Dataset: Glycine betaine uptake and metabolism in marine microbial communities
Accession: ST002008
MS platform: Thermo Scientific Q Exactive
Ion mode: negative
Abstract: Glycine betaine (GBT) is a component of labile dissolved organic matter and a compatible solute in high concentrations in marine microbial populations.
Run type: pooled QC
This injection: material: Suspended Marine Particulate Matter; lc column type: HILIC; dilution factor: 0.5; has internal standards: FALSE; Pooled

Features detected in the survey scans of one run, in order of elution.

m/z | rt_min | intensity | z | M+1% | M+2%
100.039 | 17.33 | 1.0e5 | - | - | -
222.915 | 17.34 | 1.1e5 | - | - | -
114.935 | 17.36 | 1.9e5 | - | - | -
61.043 | 17.36 | 1.2e5 | - | - | -
166.054 | 17.36 | 1.0e5 | - | - | -
117.018 | 17.37 | 1.3e5 | - | - | -
188.954 | 17.37 | 1.0e5 | - | - | -
100.984 | 17.40 | 3.4e5 | - | - | -
227.823 | 17.40 | 2.2e5 | - | - | -
136.051 | 17.42 | 6.6e5 | - | - | -
131.035 | 17.42 | 6.4e5 | - | - | -
163.062 | 17.42 | 5.9e5 | - | - | -
121.051 | 17.42 | 4.1e5 | - | - | -
147.067 | 17.42 | 3.1e5 | - | - | -
118.040 | 17.42 | 3.0e5 | - | - | -
280.906 | 17.42 | 2.0e5 | - | - | -
119.024 | 17.42 | 1.4e5 | - | - | -
120.056 | 17.44 | 4.2e5 | - | - | -
60.869 | 17.47 | 6.0e5 | - | - | -
91.029 | 17.48 | 7.1e5 | - | - | -
82.029 | 17.48 | 6.3e5 | - | - | -
148.051 | 17.48 | 6.3e5 | - | - | -
122.035 | 17.48 | 5.6e5 | - | - | -
134.035 | 17.48 | 5.3e5 | - | - | -
82.040 | 17.48 | 5.0e5 | - | - | -
159.067 | 17.48 | 4.8e5 | - | - | -
130.040 | 17.48 | 4.3e5 | - | - | -
105.045 | 17.48 | 4.2e5 | - | - | -
150.066 | 17.48 | 4.1e5 | - | - | -
95.024 | 17.48 | 4.1e5 | - | - | -
90.009 | 17.48 | 4.0e5 | - | - | -
171.067 | 17.48 | 3.8e5 | - | - | -
157.051 | 17.48 | 3.8e5 | - | - | -
175.062 | 17.48 | 3.4e5 | - | - | -
133.051 | 17.48 | 3.2e5 | - | - | -
124.051 | 17.48 | 3.2e5 | - | - | -
186.078 | 17.48 | 3.1e5 | - | - | -
99.019 | 17.48 | 2.8e5 | - | - | -
198.078 | 17.48 | 2.6e5 | - | - | -
187.062 | 17.48 | 2.5e5 | - | - | -
